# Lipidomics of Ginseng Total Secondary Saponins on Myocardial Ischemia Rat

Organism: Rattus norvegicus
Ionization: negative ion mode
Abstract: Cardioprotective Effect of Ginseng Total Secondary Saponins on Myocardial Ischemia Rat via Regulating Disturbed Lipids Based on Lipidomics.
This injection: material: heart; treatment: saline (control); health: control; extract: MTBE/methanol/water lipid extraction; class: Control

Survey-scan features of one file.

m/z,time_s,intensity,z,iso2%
554.326,541,3.2e3,-,-
837.591,546,7.4e3,1,-
772.324,546,7.1e3,1,-
612.351,546,4.3e3,-,-
840.312,546,3.3e3,-,-
721.326,546,1.1e3,-,-
946.640,547,6.6e3,-,-
558.333,547,6.5e3,-,-
594.377,547,5.3e3,-,-
653.340,547,2.8e3,-,-
720.310,547,2.2e3,-,-
715.479,547,1.5e3,-,-
652.323,548,6.2e3,-,-
1124.619,548,3.4e3,-,-
698.319,548,3.1e3,-,-
568.026,548,1.7e3,-,-
569.296,548,1.5e3,-,-
568.706,548,1.4e3,-,-
568.601,548,1.3e3,-,-
568.087,548,1.3e3,-,-
568.082,548,1.3e3,2,-
568.055,548,1.2e3,-,-
568.034,548,7.6e2,-,-
922.639,549,1.0e4,1,-
783.519,549,7.1e3,1,-
569.376,549,4.6e3,-,-
626.320,549,4.2e3,-,-
453.266,549,3.6e3,-,-
716.503,549,3.5e3,-,-
568.658,549,1.5e3,-,-
567.988,549,1.5e3,-,-
568.671,549,1.3e3,-,-
567.958,549,1.2e3,-,-
567.981,549,1.2e3,-,-
568.040,549,1.0e3,-,-
612.388,550,2.4e3,-,-
567.921,550,1.1e3,-,-
568.731,550,9.2e2,-,-
1139.647,551,5.0e3,-,-
834.586,552,5.3e3,-,-
960.631,552,5.1e3,-,-
501.836,552,4.7e3,-,-
437.267,553,3.2e3,-,-
1004.612,553,1.8e3,-,-
564.270,554,4.4e3,-,-
481.297,554,3.0e3,-,-
940.565,554,2.2e3,-,-
565.286,555,3.2e3,-,-
791.489,557,3.9e3,-,-
966.660,558,4.5e3,1,-
627.408,558,1.5e3,-,-
889.556,559,7.9e3,1,-
466.299,559,7.6e3,2,-
990.604,560,7.1e3,1,-
1129.787,560,6.6e3,1,-
911.557,560,4.7e3,1,-
1053.545,560,4.3e3,-,-
939.641,560,3.7e3,-,-
933.562,560,1.5e3,-,-
993.541,561,1.1e4,1,-
1000.661,561,6.1e3,1,-
1061.529,561,4.2e3,-,-
495.289,562,7.0e3,-,-
536.260,562,4.9e3,-,-
535.244,562,4.7e3,-,-
655.245,562,4.0e3,-,-
941.527,562,2.9e3,-,-
500.278,563,2.5e3,-,-
950.676,563,2.0e3,-,-
556.341,564,5.9e3,-,-
716.474,564,2.7e3,-,-
805.410,564,1.8e3,-,-
958.615,565,7.0e3,1,-
452.281,565,6.8e3,-,-
723.233,565,2.0e3,-,-
1054.552,565,1.2e3,-,-
574.313,566,4.8e3,-,-
582.378,568,8.5e3,-,-
532.386,571,3.1e3,-,-
588.331,571,1.7e3,-,-
477.299,572,6.9e3,-,-
473.283,573,7.6e3,1,-
730.408,573,4.1e3,-,-
545.287,573,2.0e3,-,-
622.373,574,6.1e3,-,-
741.549,574,3.1e3,-,-
562.313,575,3.9e3,-,-
717.548,575,3.4e3,-,-
466.331,575,3.4e3,-,-
429.267,575,1.9e3,-,-
735.520,576,9.8e3,1,-
691.533,576,5.0e3,-,-
855.584,576,2.2e3,-,-
752.510,577,5.3e3,-,-
739.534,578,4.1e3,1,-
668.518,578,9.8e2,-,-
650.366,579,4.5e3,-,-
693.549,583,7.8e3,1,-
562.313,583,5.9e3,-,-
720.633,588,9.7e2,-,-
836.557,588,7.3e2,-,-
828.555,589,4.4e3,1,-
791.565,589,4.2e3,1,-
533.287,589,3.7e3,-,-
966.663,589,3.5e3,-,-
623.237,589,3.4e3,-,-
855.539,589,3.3e3,-,-
804.542,590,8.2e3,-,-
455.283,590,6.3e3,-,-
769.579,590,4.1e3,-,-
717.548,590,3.4e3,-,-
790.570,590,3.0e3,-,-
786.556,590,3.0e3,-,-
716.475,590,2.1e3,-,-
863.568,591,2.6e3,-,-
939.642,591,2.1e3,-,-
588.332,594,1.8e3,-,-
904.575,597,1.8e3,-,-
712.441,599,5.2e3,-,-
610.373,599,4.1e3,-,-
712.397,602,8.3e3,1,-
681.295,603,3.2e3,-,-
664.381,605,3.4e3,-,-
588.331,608,1.4e3,-,-
508.341,610,7.5e3,1,-
774.397,614,3.0e3,-,-
479.315,614,2.8e3,-,-
714.477,615,5.3e3,-,-
534.357,615,3.5e3,-,-
465.305,617,3.9e3,-,-
775.393,621,5.6e3,-,-
826.391,621,5.0e3,-,-
748.374,621,3.6e3,-,-
790.429,621,2.5e3,-,-
844.401,622,7.6e3,1,-
766.384,622,5.2e3,-,-
730.408,622,5.1e3,-,-
793.403,622,3.6e3,-,-
724.506,626,1.1e4,-,-
791.490,626,5.7e3,-,-
774.434,626,5.5e3,-,-
904.576,626,3.8e3,-,-
805.409,626,2.3e3,-,-
457.334,627,9.0e3,-,-
808.572,627,7.4e3,-,-
721.579,627,6.5e3,-,-
719.563,627,6.5e3,-,-
939.643,627,6.1e3,1,-
966.663,627,5.5e3,1,-
610.409,627,2.7e3,-,-
500.278,627,1.6e3,-,-
867.599,629,8.4e3,-,-
527.321,629,5.8e3,-,-
762.513,629,2.7e3,-,-
456.302,630,2.4e3,-,-
524.277,631,5.6e3,-,-
1008.598,631,2.5e3,-,-
760.381,635,2.4e3,-,-
745.288,636,5.6e3,-,-
744.652,636,5.5e3,2,-
744.779,636,5.1e3,3,-
744.766,636,4.9e3,3,-
744.746,636,4.8e3,3,-
744.732,636,4.6e3,2,-
744.719,636,4.4e3,3,-
744.151,636,4.3e3,2,-
744.170,636,4.2e3,2,-
745.027,636,3.7e3,2,-
744.117,636,3.6e3,-,-
744.793,636,3.6e3,3,-
744.860,636,3.4e3,3,-
744.806,636,3.3e3,3,-
744.994,636,3.3e3,3,-
744.097,636,3.3e3,-,-
744.987,636,3.1e3,3,-
745.047,636,3.1e3,2,-
744.846,636,2.9e3,3,-
745.619,636,2.8e3,-,-
745.108,636,2.8e3,2,-
745.040,636,2.7e3,2,-
744.012,636,2.7e3,-,-
743.968,636,2.6e3,-,-
743.945,636,2.0e3,-,-
743.640,636,1.8e3,3,-
745.725,636,1.6e3,-,-
954.659,637,1.1e4,1,-
758.439,637,9.6e3,-,-
980.675,637,9.3e3,1,-
745.315,637,6.1e3,-,-
992.603,637,6.1e3,1,-
744.157,637,5.8e3,2,-
744.639,637,5.8e3,2,-
744.706,637,5.3e3,2,-
744.712,637,5.3e3,2,-
744.726,637,4.6e3,3,-
921.491,637,4.5e3,-,-
744.164,637,4.4e3,2,-
744.177,637,4.4e3,2,-
744.124,637,4.3e3,2,-
744.090,637,4.1e3,1,-
744.819,637,3.9e3,3,-
744.137,637,3.9e3,2,-
744.184,637,3.9e3,2,-
744.752,637,3.8e3,3,-
744.739,637,3.8e3,3,-
744.799,637,3.7e3,3,-
744.772,637,3.6e3,3,-
744.786,637,3.6e3,3,-
744.853,637,3.6e3,3,-
744.839,637,3.6e3,3,-
744.759,637,3.4e3,3,-
745.007,637,3.4e3,3,-
744.980,637,3.3e3,3,-
744.833,637,3.3e3,3,-
744.064,637,3.2e3,1,-
745.020,637,3.2e3,-,-
744.130,637,3.1e3,-,-
744.866,637,3.1e3,3,-
744.110,637,3.0e3,-,-
744.873,637,3.0e3,3,-
745.034,637,2.9e3,-,-
744.084,637,2.9e3,-,-
743.957,637,2.9e3,-,-
744.826,637,2.7e3,3,-
743.907,637,2.7e3,-,-
744.070,637,2.7e3,-,-
745.067,637,2.7e3,2,-
745.087,637,2.6e3,-,-
743.998,637,2.6e3,-,-
744.037,637,2.6e3,-,-
744.026,637,2.5e3,-,-
744.019,637,2.4e3,-,-
744.006,637,2.3e3,-,-
745.000,637,2.2e3,-,-
743.804,637,2.2e3,3,-
760.441,637,2.1e3,-,-
743.922,637,2.0e3,-,-
745.692,637,1.8e3,-,-
743.764,637,1.4e3,3,-
897.491,644,1.0e4,1,-
759.442,644,4.3e3,-,-
993.490,644,2.6e3,-,-
555.311,645,1.1e4,-,-
610.419,645,9.6e3,-,-
602.258,645,4.6e3,-,-
627.409,645,3.9e3,-,-
712.434,645,2.9e3,1,-
949.497,645,1.6e3,-,-
791.491,646,1.1e4,1,-
677.497,646,8.6e3,-,-
949.671,646,8.4e3,-,-
790.429,646,5.6e3,-,-
600.390,646,4.1e3,-,-
728.428,646,2.3e3,-,-
923.656,646,1.7e3,-,-
923.744,646,1.4e3,-,-
762.513,647,1.0e4,1,-
904.575,647,1.0e4,1,-
989.673,647,4.8e3,-,-
875.598,647,4.5e3,-,-
426.788,647,3.7e3,-,-
805.411,647,3.6e3,-,-
413.279,647,3.0e3,-,-
455.319,647,2.5e3,-,-
923.418,648,2.4e3,-,-
924.568,648,1.3e3,-,-
924.544,648,1.2e3,-,-
947.509,650,1.0e4,1,-
918.495,650,3.3e3,-,-
1149.456,650,1.8e3,-,-
923.260,650,1.3e3,3,-
1081.466,651,4.8e3,1,-
931.493,651,3.1e3,-,-
1029.452,651,3.1e3,-,-
472.744,651,2.3e3,-,-
923.724,651,1.2e3,2,-
923.766,651,1.2e3,2,-
923.166,651,6.6e2,-,-
961.463,652,5.1e3,1,-
924.381,652,1.1e3,-,-
923.562,653,3.0e3,1,-
923.636,653,1.7e3,-,-
923.899,653,9.1e2,2,-
923.790,653,8.8e2,-,-
923.844,655,1.1e3,-,-
945.453,655,9.3e2,-,-
973.524,659,2.3e3,1,-
949.523,661,1.0e4,1,20
921.492,661,5.2e3,1,-
772.455,662,8.3e3,-,-
762.426,662,4.6e3,-,-
923.450,662,2.0e3,-,-
611.380,664,4.3e3,-,-
726.449,667,6.5e3,-,-
744.423,668,5.8e3,-,-
600.390,668,5.1e3,-,-
971.507,670,5.5e3,-,-
883.453,670,3.5e3,-,-
791.490,673,9.1e3,-,-
897.490,673,7.5e3,1,-
949.670,674,1.1e4,1,-
610.419,674,1.0e4,-,-
677.497,674,9.3e3,-,-
875.598,674,6.8e3,-,-
904.574,674,6.3e3,1,-
413.279,674,3.2e3,-,-
601.393,674,3.1e3,-,-
759.421,674,2.9e3,-,-
418.293,674,2.6e3,-,-
951.539,674,2.2e3,-,-
989.674,675,6.7e3,-,-
426.788,675,6.2e3,-,-
627.409,675,5.7e3,-,-
961.463,675,5.6e3,1,-
1081.465,675,5.1e3,-,-
811.454,675,4.8e3,-,-
1003.688,675,4.5e3,-,-
736.480,675,3.2e3,-,-
973.522,675,2.4e3,-,-
923.319,675,2.1e3,3,-
862.487,676,1.1e4,-,-
714.412,676,6.1e3,1,-
461.759,676,5.3e3,2,-
744.446,676,4.1e3,-,-
923.295,676,1.4e3,3,-
852.457,678,8.0e3,1,-
923.769,678,1.8e3,-,-
924.343,678,1.4e3,-,-
923.792,678,1.0e3,-,-
949.501,679,4.0e3,-,-
443.234,680,1.9e3,-,-
863.962,681,2.9e3,-,-
862.921,681,2.3e3,3,-
862.849,681,2.1e3,3,-
862.737,681,1.9e3,3,-
862.997,681,1.8e3,-,-
862.624,681,1.6e3,3,-
862.700,681,1.4e3,-,-
863.350,682,7.4e3,1,22
864.588,682,5.2e3,-,-
864.634,682,3.7e3,-,-
864.652,682,3.7e3,1,-
863.204,682,3.5e3,1,-
431.752,682,3.3e3,-,-
863.844,682,3.1e3,3,-
431.731,682,3.0e3,2,-
864.670,682,2.8e3,-,-
864.688,682,2.7e3,1,-
863.163,682,2.6e3,1,53
864.733,682,2.6e3,3,-
863.098,682,2.5e3,-,-
864.097,682,2.3e3,1,-
864.859,682,2.2e3,-,-
862.898,682,2.0e3,3,-
864.805,682,2.0e3,3,-
864.850,682,2.0e3,2,-
862.635,682,1.8e3,3,-
432.234,682,1.8e3,-,-
862.815,682,1.7e3,3,-
864.814,682,1.6e3,3,-
862.537,682,1.4e3,-,-
862.091,682,1.3e3,3,-
863.385,683,1.0e4,1,15
864.525,683,9.4e3,1,-
863.332,683,6.9e3,3,-
800.487,683,6.6e3,-,-
863.301,683,5.1e3,3,-
863.692,683,5.0e3,2,-
863.255,683,4.8e3,3,-
863.737,683,4.5e3,2,-
864.607,683,4.5e3,-,-
863.773,683,4.2e3,2,-
863.863,683,4.1e3,2,-
863.214,683,3.8e3,2,-
695.466,683,3.6e3,-,-
864.034,683,2.9e3,3,-
863.899,683,2.9e3,3,-
864.061,683,2.9e3,3,-
863.059,683,2.7e3,-,-
864.134,683,2.2e3,2,-
862.690,683,1.9e3,3,-
864.913,683,1.7e3,3,-
862.678,683,1.7e3,3,-
885.510,683,1.5e3,-,-
865.119,683,1.5e3,-,-
862.571,683,1.4e3,3,-
862.553,683,1.3e3,3,-
862.375,683,1.1e3,3,-
862.313,683,1.1e3,3,-
862.067,683,7.8e2,-,-
863.755,684,4.5e3,2,-
863.827,684,4.1e3,2,-
914.504,684,4.0e3,-,-
863.145,684,2.9e3,-,-
863.809,684,2.9e3,3,-
863.926,684,2.9e3,3,-
864.787,684,2.7e3,1,-
864.769,684,2.2e3,1,-
863.010,684,2.2e3,-,-
862.782,684,1.9e3,3,-
